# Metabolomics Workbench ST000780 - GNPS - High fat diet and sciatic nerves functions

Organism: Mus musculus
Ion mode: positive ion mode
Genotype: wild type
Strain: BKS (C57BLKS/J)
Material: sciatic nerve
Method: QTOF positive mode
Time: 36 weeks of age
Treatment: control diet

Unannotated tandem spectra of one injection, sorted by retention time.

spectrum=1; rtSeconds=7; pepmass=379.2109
214.9542:999
258.9635:328
256.9641:232
149.0229:198
196.9437:133
280.0967:131
256.9976:115
172.9427:107
154.9331:103
232.9642:82

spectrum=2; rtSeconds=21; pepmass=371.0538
195.0257:999
268.2523:586
116.9622:508
59.0604:160
328.9843:108
129.0498:85
329.0112:81
232.9699:68
310.9736:53

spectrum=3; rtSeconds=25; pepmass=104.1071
104.1088:999
60.0830:380
58.0675:333
59.0759:22

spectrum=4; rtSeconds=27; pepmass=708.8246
610.8530:999
332.8947:712
512.8736:664
708.8256:633
316.9200:619
234.9180:578
414.8975:436
136.9396:317
218.9431:158
528.8398:93

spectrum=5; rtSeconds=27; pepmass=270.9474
270.9464:999
112.8959:172
114.8922:71
212.8385:68
136.9436:50
189.0495:30
154.9284:18
188.9597:10
189.0023:10

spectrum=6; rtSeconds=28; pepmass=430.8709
234.9170:999
136.9402:890
332.8957:756

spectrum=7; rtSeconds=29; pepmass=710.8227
650.7936:999
334.8871:459
176.8762:429
612.8333:388
710.8230:334
552.8149:295
318.9158:224
136.9413:183
356.8669:178
234.9068:144

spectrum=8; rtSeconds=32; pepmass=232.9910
232.9917:999
69.0466:17
151.1226:12
172.9064:11
146.8773:8
136.9403:7
150.9782:7
172.9903:6

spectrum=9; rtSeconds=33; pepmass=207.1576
207.1568:999
73.0663:984
131.1046:392
59.0504:145
146.9173:128
59.0624:74
119.0855:67
57.0373:66
190.1187:48
89.0593:41

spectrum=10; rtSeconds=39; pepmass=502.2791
502.2798:999
88.0770:328
415.2122:277
119.0858:142
135.0806:30
281.1391:26
500.6781:16
70.0665:12

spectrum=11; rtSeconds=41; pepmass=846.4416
415.2113:999
432.2383:445
846.4417:170
119.0862:117
281.1387:73
135.0808:34

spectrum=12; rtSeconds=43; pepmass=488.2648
415.2122:999
119.0885:792
74.0982:694
135.0823:165
415.2276:148
415.2451:148
73.0771:104
165.0847:93
74.0668:63
69.0350:40

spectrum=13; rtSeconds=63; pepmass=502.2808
502.2848:999
415.2115:346
88.0771:250
119.0858:137
442.0042:127
135.0791:127
95.0975:47
457.2392:26
376.9713:24
263.1292:20

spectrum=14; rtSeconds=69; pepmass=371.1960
59.0629:999
371.1984:309
268.2574:137
195.0390:120
116.9682:60
268.2784:41
353.0243:38

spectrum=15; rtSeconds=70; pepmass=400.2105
88.0769:999
400.2159:636
382.2981:286
340.9446:174
300.1702:145
85.0304:103
120.0887:57
119.0878:57
87.0330:49
60.0822:49

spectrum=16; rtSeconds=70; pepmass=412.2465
100.1133:999
412.2477:503
293.0029:235
232.9812:161
352.0396:154
83.0873:92
149.0224:60
292.0214:46
353.9335:46

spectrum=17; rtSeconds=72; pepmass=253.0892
195.0359:999
116.9679:992
59.0628:583
253.0890:124
134.9767:106
88.9368:34

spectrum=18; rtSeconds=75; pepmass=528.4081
339.2890:999
528.4045:990
511.3235:328
408.2376:123
511.3863:102
511.3652:78
177.1143:76
229.2130:58
89.0595:42
475.7732:33

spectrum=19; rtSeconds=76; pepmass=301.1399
301.1406:999
180.9770:267
165.9770:69
241.0368:52
257.0173:29
59.0631:29
132.9350:28
189.0067:19
222.9424:18
284.1889:15

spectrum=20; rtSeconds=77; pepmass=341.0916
341.0954:999
207.1035:130
133.0680:103
152.0578:91
229.0389:80
154.9337:53
167.0869:41
91.0579:40
116.9671:34
84.0982:29

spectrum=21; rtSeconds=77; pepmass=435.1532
435.1557:999
314.9866:257
375.0142:118
100.1112:38
195.0349:37
59.0636:18
217.0176:11
133.0836:9

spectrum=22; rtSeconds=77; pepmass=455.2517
455.2499:999
59.0627:933
292.0211:88

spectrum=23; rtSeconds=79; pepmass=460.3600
460.3559:999
88.0770:634
415.2224:330
119.0870:318
419.1878:309
419.1729:177
135.0779:75
147.1003:52
59.0610:33

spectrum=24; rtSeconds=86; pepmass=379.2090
149.0211:999
214.9556:928
280.1012:896
256.9655:727
379.2063:441
257.0024:363
196.9454:318
319.0071:270
257.9569:194
256.8813:194

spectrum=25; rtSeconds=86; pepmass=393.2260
358.3026:999
340.2910:537
149.0236:527
266.2521:436
357.2876:317
248.2530:205
100.1141:205
333.0277:204
265.2415:197
248.2343:176

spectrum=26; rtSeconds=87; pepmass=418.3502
418.3559:999
383.2834:141
365.3302:110
401.2982:86
401.3385:86
383.3167:84
235.9271:66
344.2333:53
217.0188:42
401.2246:29

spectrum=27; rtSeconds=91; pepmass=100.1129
55.0571:999
83.0870:845
100.1127:603
53.0413:34

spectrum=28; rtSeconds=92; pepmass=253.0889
195.0352:999
116.9677:703
59.0626:399
253.0882:77
134.9772:59
114.9509:33
152.9883:30

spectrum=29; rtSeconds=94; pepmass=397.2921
397.2906:999
380.2167:107
149.0254:85
256.9633:74
135.0819:59
263.1239:46
119.0845:44
262.1517:38
296.1831:36
133.0659:31

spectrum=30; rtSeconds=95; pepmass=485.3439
485.3468:999
359.2102:236
425.1491:171
247.2243:87
425.1660:86
288.8905:71
259.0152:67
291.2257:47
89.0600:39
214.9497:20

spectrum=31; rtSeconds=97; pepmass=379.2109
214.9525:999
256.9671:441
149.0230:398
258.9691:266
154.9345:258
280.1042:146
196.9414:119
195.0436:108
319.0041:107
257.0018:102

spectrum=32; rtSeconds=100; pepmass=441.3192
380.9515:999
315.1842:757
383.3056:668
298.9605:443
116.9694:369
133.0867:295
59.0658:66

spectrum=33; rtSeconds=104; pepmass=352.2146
232.9816:999
293.1801:897
293.0060:715
352.2174:296
311.1829:162
292.0184:131
148.8914:103
250.9931:97
185.0045:84
251.0143:73

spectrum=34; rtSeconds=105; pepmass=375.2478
375.2505:999
314.9881:435
256.9620:79
217.0150:45
293.1772:26

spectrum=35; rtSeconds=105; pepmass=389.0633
195.0362:999
116.9681:291
371.0550:216
389.0659:81
134.9786:50

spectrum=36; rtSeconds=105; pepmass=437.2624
256.9664:999
59.0626:453
333.1706:397
437.2613:331
195.0286:198
274.9723:188
377.0596:74
294.2535:65
88.0741:36
274.9610:31

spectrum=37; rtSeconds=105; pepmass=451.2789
390.9779:999
59.0642:459
195.0306:369
330.9344:288
293.1844:271
392.2859:209
60.0926:184
85.0313:73
407.1883:53
391.1002:52

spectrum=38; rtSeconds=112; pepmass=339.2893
339.2864:999
158.9961:555
98.9756:310
219.0188:299
114.9616:147
279.0479:127
256.9639:98
180.9855:82
279.0396:76
116.9662:66

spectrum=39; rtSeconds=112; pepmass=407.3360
347.1881:999
407.3333:725
224.0731:463
298.0796:401
195.0351:324
390.1256:147
282.0571:130
223.0615:87
149.0432:47
133.0866:45

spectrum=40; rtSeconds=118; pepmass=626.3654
626.3626:999
542.3214:970
590.3454:235
485.2604:106
544.3253:102
276.0627:82
572.3477:78
608.3714:71
566.3224:71
195.0350:70

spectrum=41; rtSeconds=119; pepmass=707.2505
707.2482:999
427.0121:916
513.2206:111
324.9083:111
445.0240:111
232.9828:37
533.3419:32
689.2371:30

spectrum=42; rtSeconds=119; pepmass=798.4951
457.2033:999
518.2547:971
798.4977:858
475.2101:120
737.4276:91
518.3159:56

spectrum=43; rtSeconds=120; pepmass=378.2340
279.0951:999
319.1932:841
256.9640:255
201.0472:177
100.1137:105
257.9646:96
257.9738:81
249.1180:65
378.2396:60
128.1055:58

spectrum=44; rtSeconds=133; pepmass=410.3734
410.3726:999
59.0626:596
149.0229:591
393.2271:147
167.0335:94
393.3168:80
279.1614:78
113.1346:74
261.1507:39
115.0782:35

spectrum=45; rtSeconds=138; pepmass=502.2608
502.2604:999
441.2086:634
441.9888:158
459.2241:115
361.2699:51
339.2888:49
443.2677:34
467.1853:23
161.9726:20
161.0095:20

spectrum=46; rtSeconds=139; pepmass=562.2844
502.2614:999
441.2086:749
562.2780:207
459.2129:88
161.9613:52
501.1637:44

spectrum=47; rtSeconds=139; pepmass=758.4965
502.2606:999
441.2096:847
758.5037:745
502.2261:113
503.1148:108
459.2189:65
281.0521:64
184.0721:53
429.0963:45
415.0292:36

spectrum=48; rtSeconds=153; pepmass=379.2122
280.0961:999
321.2042:874
149.0226:751
217.0169:742
321.2169:649
214.9556:547
258.9626:450
195.0350:417
379.2121:363
319.1419:267

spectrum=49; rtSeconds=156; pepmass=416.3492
416.3457:999
59.0628:903
297.2762:284
399.2530:221
399.3221:177
199.0723:162
399.3435:97
299.1747:73
381.3312:65
399.2255:53

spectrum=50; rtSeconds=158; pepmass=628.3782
628.3803:999
544.3380:805
592.3626:207
415.2538:190
610.3680:137
546.3475:101
487.2808:95
611.4739:67
276.0651:58
133.0856:52

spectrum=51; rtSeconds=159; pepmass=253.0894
195.0355:999
116.9681:681
59.0627:353
253.0897:115
134.9789:58

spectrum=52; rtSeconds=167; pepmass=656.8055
639.3100:999
583.2473:342
637.3085:182
582.2440:134
581.2510:68
526.1863:65
640.3082:64
527.1940:63
656.8134:62
654.3240:43

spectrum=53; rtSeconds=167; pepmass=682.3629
682.3595:999
637.3024:124
581.2373:110
637.3239:66
516.9062:21
351.7554:12
525.1699:11
516.3984:10
352.2635:9
350.7601:9

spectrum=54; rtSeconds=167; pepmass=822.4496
659.2843:999
637.3087:723
660.2870:669
638.3033:354
581.2427:199
657.3149:172
654.3316:142
655.3390:140
822.4396:111
661.2866:73

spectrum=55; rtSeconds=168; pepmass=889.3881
253.0886:999
889.3835:371
195.0375:331
695.3663:210
559.1795:92
59.0619:60
695.3351:51

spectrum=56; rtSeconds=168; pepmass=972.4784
637.3030:999
654.3308:249
972.4814:241
581.2448:176
638.3058:107
637.3516:63
654.3122:39

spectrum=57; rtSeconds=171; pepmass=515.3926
350.2569:999
515.3974:901
295.1936:608
353.2671:502
387.2380:357
409.2239:313
321.2417:168
455.2551:160
321.2076:135
313.2694:133

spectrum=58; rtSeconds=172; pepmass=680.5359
515.4001:999
350.2585:893
332.2880:859
331.2859:701
349.3137:664
314.2816:626
313.2742:531
333.2896:410
315.2801:373
348.3115:356

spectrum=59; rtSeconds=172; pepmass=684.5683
353.2660:999
354.2699:961

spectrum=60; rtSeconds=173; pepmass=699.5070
699.5072:999
295.1938:528
625.4672:409
607.4603:395
369.2371:372
387.2448:344
313.2062:83
682.4921:42
401.1883:36
461.2962:36

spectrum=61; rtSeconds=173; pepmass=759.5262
429.2527:999
759.5254:991
699.5067:372
295.1943:253
369.2308:101
607.4632:91
625.4660:83
387.2426:52
313.2082:33

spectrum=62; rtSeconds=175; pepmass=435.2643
353.2660:999
435.2647:307
375.2472:202
314.9875:194
104.9920:117
195.0353:92
375.0051:69
301.2140:63
116.9677:38
375.2701:36

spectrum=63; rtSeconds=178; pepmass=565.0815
371.0526:999
195.0365:245
505.2773:233
444.2277:156
329.0062:128
565.0803:79
466.3299:60
504.2769:50
310.9987:39
443.2175:37

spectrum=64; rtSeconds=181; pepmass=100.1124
55.0575:999
83.0877:867
100.1152:576
53.0419:37

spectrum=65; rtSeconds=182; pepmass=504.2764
504.2773:999
443.2247:623
461.2407:40
331.2387:34

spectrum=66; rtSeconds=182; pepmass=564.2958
504.2729:999
443.2203:642
564.2950:428
461.2354:132
161.9637:62

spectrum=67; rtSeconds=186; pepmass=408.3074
250.1781:999
221.1751:679
408.3104:628
266.1727:331
362.3026:229
406.2963:163
81.0194:88
192.1350:81
248.1634:76
220.1655:67

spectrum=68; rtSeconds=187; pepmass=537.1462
477.2402:999
403.2109:918
477.2573:340
355.0682:262
372.9419:230
371.0995:230
416.9426:203
432.9904:124
379.2781:116
414.9495:81

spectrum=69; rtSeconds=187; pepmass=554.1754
371.1008:999
355.0695:726
223.0632:283
281.0505:231
266.9985:218
554.1698:171
207.0326:116
537.1531:90
297.0827:61
341.0183:38

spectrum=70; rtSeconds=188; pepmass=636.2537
636.2592:999
100.1124:235
525.0135:138
522.9544:63
618.0058:53
576.0563:45
574.1711:45
463.0032:40
384.9586:28
576.2494:26

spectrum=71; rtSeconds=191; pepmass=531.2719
531.2756:999
119.0859:495
397.2047:109
133.0641:109
263.1316:72
411.1706:46
411.1876:45
235.1485:36
135.0784:33
279.1266:30

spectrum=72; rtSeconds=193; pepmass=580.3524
195.0359:999
580.3582:345
116.9680:107

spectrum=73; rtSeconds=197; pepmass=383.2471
323.2237:999
341.2349:143
309.2064:58

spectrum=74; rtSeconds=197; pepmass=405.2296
405.2314:999
195.0368:181
116.9683:115
345.2297:76
323.2322:65
134.9818:63
217.0175:60
387.1491:53
211.0634:26
85.1014:25

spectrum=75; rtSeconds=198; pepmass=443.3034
323.2236:999
309.2108:433
383.2483:272
341.2351:121
327.2220:67
324.2307:36

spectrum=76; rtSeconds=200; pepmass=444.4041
59.0630:999
100.1129:615
324.2285:488
310.2128:288
384.2538:179
309.2130:142
427.3658:142
323.2214:116
328.2204:54
310.1925:47

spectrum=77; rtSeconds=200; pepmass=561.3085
217.0173:999
561.3102:245
367.2812:130
501.1660:33

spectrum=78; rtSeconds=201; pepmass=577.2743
517.2518:999
577.2827:213
293.0015:195
232.9850:166
568.8597:165
535.2610:151
472.9931:93
195.0347:73
517.2065:70
473.3031:53

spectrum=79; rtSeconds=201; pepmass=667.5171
667.5153:999
607.5038:250
323.2257:246
309.2079:198
341.2381:103
607.1998:76
563.2197:73
545.2148:72
383.2457:72
552.5308:69

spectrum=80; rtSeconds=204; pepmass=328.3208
328.3239:999
311.1793:171
311.2981:142
293.2100:124
88.0772:107
310.3119:99
62.0623:96
283.1726:81
83.0878:77
275.1975:67

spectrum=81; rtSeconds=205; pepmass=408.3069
250.1782:999
221.1753:876
408.3083:496
266.1727:313
362.3053:236
81.0198:154
220.1670:123
206.1517:117
178.1201:87
164.1046:87

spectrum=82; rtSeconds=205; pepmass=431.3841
237.0831:999
195.0358:739
431.3846:263
116.9684:204
134.9801:40
228.1996:33
312.2976:31

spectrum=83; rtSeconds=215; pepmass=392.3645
149.0237:999
150.0264:476
59.0633:305
113.0599:140
167.0346:133
168.0389:89
280.1583:82
271.9361:65
392.3650:55
121.0307:38

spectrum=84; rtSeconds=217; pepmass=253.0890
195.0362:999
116.9685:740
59.0630:434
253.0891:103
134.9783:58
88.9374:30

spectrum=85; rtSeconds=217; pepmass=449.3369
59.0628:999
449.3356:884
342.3065:260
255.0033:201
432.3448:196
116.9698:193
195.0359:172
431.0302:155
414.3176:152
414.3399:152

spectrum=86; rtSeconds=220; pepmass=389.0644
195.0362:999
116.9684:286
371.0551:188
389.0648:58
134.9787:46

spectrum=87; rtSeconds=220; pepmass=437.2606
437.2556:999
256.9658:476
59.0624:458
316.9930:280
195.0281:172
243.1103:128
304.8984:96
149.0260:83
389.2516:81
195.0452:57

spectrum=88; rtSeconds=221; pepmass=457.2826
323.2245:999
457.2813:713
341.2341:129
397.2591:125
396.9898:39

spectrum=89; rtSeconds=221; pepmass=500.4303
500.4247:999
441.3143:130
440.2495:42
387.0050:29
374.9588:29
195.0373:21
338.3348:18
306.2060:17
85.0299:14
134.0318:12

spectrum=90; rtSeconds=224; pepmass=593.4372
593.4360:999
584.9276:408
517.3229:235
381.2971:159
517.3052:129
133.0872:115
177.1143:97
535.3282:94
195.0359:74
503.7705:73

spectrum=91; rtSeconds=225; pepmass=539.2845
479.2646:999
539.2823:237
405.2289:199
213.0053:82
381.3012:52

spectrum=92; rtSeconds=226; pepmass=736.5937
557.4423:999
378.2890:992
360.3187:679
359.3146:448
342.3084:414
361.3217:396
377.3449:382
341.3048:341
376.3408:256
378.3482:252

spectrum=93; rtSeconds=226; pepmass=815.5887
457.2821:999
815.5875:919
755.5663:419
323.2259:264
681.5338:119
397.2590:111
663.5203:95
415.2715:59

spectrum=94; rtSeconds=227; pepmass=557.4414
378.2893:999
557.4414:840
323.2253:301
415.2715:170
245.1580:121
223.0471:58
341.2345:47
130.9997:46
341.3044:35

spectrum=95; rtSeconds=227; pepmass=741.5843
382.3008:999
381.2981:619
383.3040:563

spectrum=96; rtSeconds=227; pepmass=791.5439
791.5422:999
755.5682:331
323.2258:245
681.5319:238
663.5184:176
415.2711:115
397.2635:109
433.2392:107
606.5515:88
341.2378:34

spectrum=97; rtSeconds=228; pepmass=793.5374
793.5400:999
755.5670:173
323.2251:159
681.5334:127
663.5147:103
397.2617:80
415.2730:60
435.2341:53
757.5809:52
665.5438:27

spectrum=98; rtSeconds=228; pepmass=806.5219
806.5153:999
448.2143:687
770.5444:228
181.9531:121
338.2006:76
412.2476:71
691.6474:61
696.4885:38
752.5261:35
184.0753:34

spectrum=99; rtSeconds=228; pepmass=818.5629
818.5630:999
460.2565:561
323.2244:127
756.5711:59
397.2623:50
755.5726:39
681.5297:22
663.5211:22
341.2316:20
459.2890:19

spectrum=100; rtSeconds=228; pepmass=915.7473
557.4412:999
378.2884:503
736.5957:264
557.9404:38

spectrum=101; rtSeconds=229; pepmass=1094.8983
557.4413:999
736.5930:285
378.2892:189
557.9463:62
915.7464:50

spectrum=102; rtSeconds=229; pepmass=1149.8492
791.5427:999
755.5635:166
1149.8528:119
663.5193:42
681.5309:33

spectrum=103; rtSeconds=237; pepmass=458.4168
324.2301:999
100.1128:808
458.4231:363
323.2262:312
398.2663:159
342.2416:111
341.2400:58
83.0867:41
441.3162:36

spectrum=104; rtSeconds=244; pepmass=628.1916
355.0694:999
371.1016:991
628.1928:509
445.1153:284
223.0644:236
267.0000:197
341.0187:191
281.0504:184
429.0858:163
297.0820:106

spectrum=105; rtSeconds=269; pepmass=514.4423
514.4414:999
100.1135:566
83.0876:192
119.0868:76
456.4207:32

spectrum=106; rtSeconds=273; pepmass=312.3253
312.3272:999
118.0872:174
295.1933:60
295.2236:23
221.1158:21
239.1451:15
295.2361:13
295.2541:10
277.2205:9
222.1148:9

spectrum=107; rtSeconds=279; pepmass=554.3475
217.0183:999
355.0706:90
360.3254:82
436.3100:73
371.0967:70
195.0396:47
223.0635:34

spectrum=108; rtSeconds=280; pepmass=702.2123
702.2086:999
355.0705:712
445.1195:640
371.1013:620
429.0845:434
341.0206:276
281.0482:251
267.0053:177
223.0617:173
344.3478:135

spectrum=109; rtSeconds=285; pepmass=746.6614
409.3275:999
360.3236:397
746.6568:132
184.0731:31

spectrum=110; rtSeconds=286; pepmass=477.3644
477.3655:999
59.0628:827
195.0347:71
294.8679:52
442.3258:43
436.3090:42
417.2392:41

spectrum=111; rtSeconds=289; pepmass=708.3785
708.3780:999
621.3090:137
88.0773:107
509.1838:17
565.2474:14
706.1085:7

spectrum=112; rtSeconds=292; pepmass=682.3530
622.3140:999
621.3105:172
510.1907:167
566.2498:130
623.3248:71
509.1837:71
59.0625:58
454.1285:52
565.2418:43
661.7883:34

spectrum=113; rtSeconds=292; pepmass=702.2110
702.2121:999
355.0710:702
371.1025:618
429.0888:442
445.1194:432
341.0181:337
281.0515:225
667.1742:147
223.0640:141
266.9996:141

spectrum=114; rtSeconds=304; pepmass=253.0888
195.0364:999
116.9683:683
59.0629:443
253.0889:117
134.9786:57
152.9876:31

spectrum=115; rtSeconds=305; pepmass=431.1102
237.0831:999
195.0357:691
116.9689:180
431.1088:56
134.9786:36

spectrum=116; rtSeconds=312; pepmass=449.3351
449.3394:999
59.0626:868
116.9665:204
195.0364:171
286.8510:103
388.9702:90
254.9995:85
346.9281:28

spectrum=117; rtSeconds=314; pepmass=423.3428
423.3413:999
414.7604:102
214.9909:63
195.0365:40
279.1588:32
393.3136:28
388.3277:28
149.0207:26
328.0294:26
133.0860:11

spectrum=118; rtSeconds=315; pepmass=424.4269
424.4286:999
59.0633:872
239.1478:610
407.3342:455
407.2806:410
149.0232:258
364.1928:194
389.3310:178
325.2822:122
167.0335:117
